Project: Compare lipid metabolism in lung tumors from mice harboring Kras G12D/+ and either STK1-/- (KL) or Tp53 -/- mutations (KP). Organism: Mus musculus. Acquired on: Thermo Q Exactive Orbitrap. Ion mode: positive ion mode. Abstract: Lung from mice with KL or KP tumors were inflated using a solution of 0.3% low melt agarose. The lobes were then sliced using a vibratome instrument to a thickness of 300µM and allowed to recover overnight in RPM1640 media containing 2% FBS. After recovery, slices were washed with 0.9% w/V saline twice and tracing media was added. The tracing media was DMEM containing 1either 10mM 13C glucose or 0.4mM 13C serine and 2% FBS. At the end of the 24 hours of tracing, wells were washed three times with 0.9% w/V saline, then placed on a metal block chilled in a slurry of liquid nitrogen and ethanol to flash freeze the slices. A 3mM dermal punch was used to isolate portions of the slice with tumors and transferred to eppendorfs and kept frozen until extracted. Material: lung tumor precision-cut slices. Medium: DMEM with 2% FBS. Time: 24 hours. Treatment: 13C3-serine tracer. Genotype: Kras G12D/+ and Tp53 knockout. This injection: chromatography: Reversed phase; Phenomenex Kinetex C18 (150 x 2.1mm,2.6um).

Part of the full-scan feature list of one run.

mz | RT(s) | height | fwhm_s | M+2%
899.780 | 724 | 2.8e6 | 9 | -
556.530 | 724 | 2.0e6 | 3 | -
780.590 | 724 | 2.0e6 | 4 | -
697.592 | 724 | 2.0e6 | 6 | -
804.574 | 724 | 1.9e6 | 9 | -
829.000 | 724 | 1.6e6 | 5 | -
738.541 | 724 | 1.6e6 | 4 | -
908.770 | 724 | 8.9e5 | 7 | -
533.493 | 724 | 8.6e5 | 3 | -
728.603 | 724 | 2.4e6 | 4 | -
1335.851 | 724 | 1.8e6 | 5 | -
1435.129 | 724 | 1.2e6 | 3 | -
1515.185 | 724 | 9.5e5 | 3 | -
531.462 | 724 | 8.5e5 | 8 | -
1574.152 | 725 | 3.6e6 | 3 | 39
740.556 | 725 | 1.6e6 | 5 | -
1549.140 | 725 | 1.5e6 | 2 | -
807.637 | 725 | 1.1e6 | 4 | -
1476.097 | 725 | 4.4e6 | 5 | 63
816.553 | 725 | 1.9e6 | 7 | -
560.501 | 725 | 1.7e6 | 4 | -
1532.105 | 725 | 1.6e6 | 5 | 62
502.498 | 725 | 1.5e6 | 4 | -
1465.170 | 726 | 5.3e6 | 4 | 49
1480.130 | 726 | 4.3e6 | 6 | 32
1408.075 | 726 | 2.6e6 | 5 | 63
752.558 | 726 | 1.4e6 | 4 | -
1466.116 | 726 | 4.8e6 | 7 | -
1440.098 | 726 | 1.1e6 | 4 | -
1337.859 | 726 | 8.1e5 | 3 | -
1491.064 | 726 | 6.9e5 | 8 | -
749.618 | 727 | 6.2e6 | 7 | -
763.666 | 727 | 2.9e6 | 5 | -
742.593 | 727 | 2.3e6 | 4 | -
741.592 | 727 | 1.6e6 | 7 | -
725.000 | 727 | 1.5e6 | 9 | -
1487.196 | 727 | 1.1e6 | 4 | -
744.603 | 727 | 5.2e6 | 5 | -
747.611 | 727 | 5.0e6 | 7 | -
676.528 | 727 | 3.6e6 | 9 | -
